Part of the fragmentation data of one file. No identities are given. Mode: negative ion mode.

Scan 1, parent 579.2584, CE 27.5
579.253 ... 100; 307.190 ... 54; 305.179 ... 20; 289.181 ... 55; 253.092 ... 19; 61.988 ... 66; 59.014 ... 42

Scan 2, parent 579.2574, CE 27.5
579.256 ... 100; 552.573 ... 15; 307.191 ... 69; 289.181 ... 81; 253.093 ... 49; 101.039 ... 11; 61.988 ... 29

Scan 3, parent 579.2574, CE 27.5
579.257 ... 100; 307.190 ... 66; 296.248 ... 24; 289.181 ... 56; 253.092 ... 29; 69.881 ... 46; 67.035 ... 18; 61.988 ... 21; 59.014 ... 22

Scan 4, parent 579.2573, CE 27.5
579.259 ... 100; 307.191 ... 50; 289.181 ... 42; 253.092 ... 25; 209.119 ... 14; 78.959 ... 11

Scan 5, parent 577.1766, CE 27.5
285.061 ... 100; 153.019 ... 23; 152.012 ... 46; 109.030 ... 8; 108.022 ... 53; 96.960 ... 8

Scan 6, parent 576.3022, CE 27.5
80.965 ... 5; 61.988 ... 100

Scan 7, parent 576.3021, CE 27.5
80.965 ... 5; 61.988 ... 100

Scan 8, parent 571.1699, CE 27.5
96.960 ... 100

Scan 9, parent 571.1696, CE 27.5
96.960 ... 100

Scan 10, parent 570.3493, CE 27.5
61.988 ... 100

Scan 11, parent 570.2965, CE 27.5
521.308 ... 6; 520.304 ... 100; 295.228 ... 62; 277.217 ... 16; 224.069 ... 10; 195.139 ... 20; 78.959 ... 25

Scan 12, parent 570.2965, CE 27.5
521.307 ... 6; 520.304 ... 100; 295.228 ... 98; 277.217 ... 21; 242.080 ... 4; 195.139 ... 26; 78.959 ... 13

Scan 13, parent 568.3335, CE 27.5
61.988 ... 100

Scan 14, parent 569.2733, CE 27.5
569.278 ... 14; 372.247 ... 5; 371.244 ... 100; 171.103 ... 4

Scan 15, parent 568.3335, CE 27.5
61.988 ... 100

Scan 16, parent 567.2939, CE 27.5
567.299 ... 100; 323.073 ... 14; 295.227 ... 69; 253.091 ... 52; 251.070 ... 18; 188.872 ... 14; 156.201 ... 13; 96.960 ... 60; 61.988 ... 47; 59.014 ... 24

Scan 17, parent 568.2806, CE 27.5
519.291 ... 6; 518.288 ... 100; 293.212 ... 42; 275.201 ... 4; 224.069 ... 10; 223.134 ... 6; 195.139 ... 11; 168.043 ... 5; 152.996 ... 4; 78.959 ... 26; 61.988 ... 6

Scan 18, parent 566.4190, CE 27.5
566.417 ... 15; 531.447 ... 10; 530.442 ... 100; 398.362 ... 5; 355.321 ... 16; 309.317 ... 15; 131.071 ... 5

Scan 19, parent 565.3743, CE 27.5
223.134 ... 100; 205.124 ... 9; 195.139 ... 11

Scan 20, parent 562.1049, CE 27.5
499.109 ... 10; 481.099 ... 27; 337.056 ... 14; 237.040 ... 7; 149.061 ... 10; 61.988 ... 100

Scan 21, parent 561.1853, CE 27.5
96.960 ... 100

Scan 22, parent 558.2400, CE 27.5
61.988 ... 100

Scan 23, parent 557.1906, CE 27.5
96.960 ... 100; 59.014 ... 10

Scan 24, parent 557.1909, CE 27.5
335.223 ... 5; 96.960 ... 100; 59.014 ... 17

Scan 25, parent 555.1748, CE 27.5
96.960 ... 100

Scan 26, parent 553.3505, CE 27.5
553.351 ... 67; 472.350 ... 6; 471.347 ... 100; 225.007 ... 16; 164.986 ... 9; 152.986 ... 6; 134.976 ... 4; 94.981 ... 12; 80.965 ... 60; 79.957 ... 10; 78.986 ... 5; 71.014 ... 6; 61.988 ... 31

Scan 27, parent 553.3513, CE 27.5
553.351 ... 100; 504.306 ... 5; 472.353 ... 5; 471.348 ... 81; 453.338 ... 19; 279.233 ... 7

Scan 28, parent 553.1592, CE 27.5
96.960 ... 100

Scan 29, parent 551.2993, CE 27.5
551.305 ... 13; 547.929 ... 7; 503.755 ... 7; 342.395 ... 6; 314.377 ... 7; 279.233 ... 15; 253.218 ... 11; 247.049 ... 7; 96.960 ... 17; 61.988 ... 100

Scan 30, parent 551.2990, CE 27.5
551.301 ... 60; 504.005 ... 15; 469.330 ... 21; 431.952 ... 15; 279.232 ... 49; 223.091 ... 14; 210.899 ... 14; 194.968 ... 13; 96.960 ... 59; 78.959 ... 25; 61.988 ... 100; 59.014 ... 14; 55.976 ... 14

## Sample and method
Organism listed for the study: Boehmeria nivea
MS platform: Q Exactive
Project: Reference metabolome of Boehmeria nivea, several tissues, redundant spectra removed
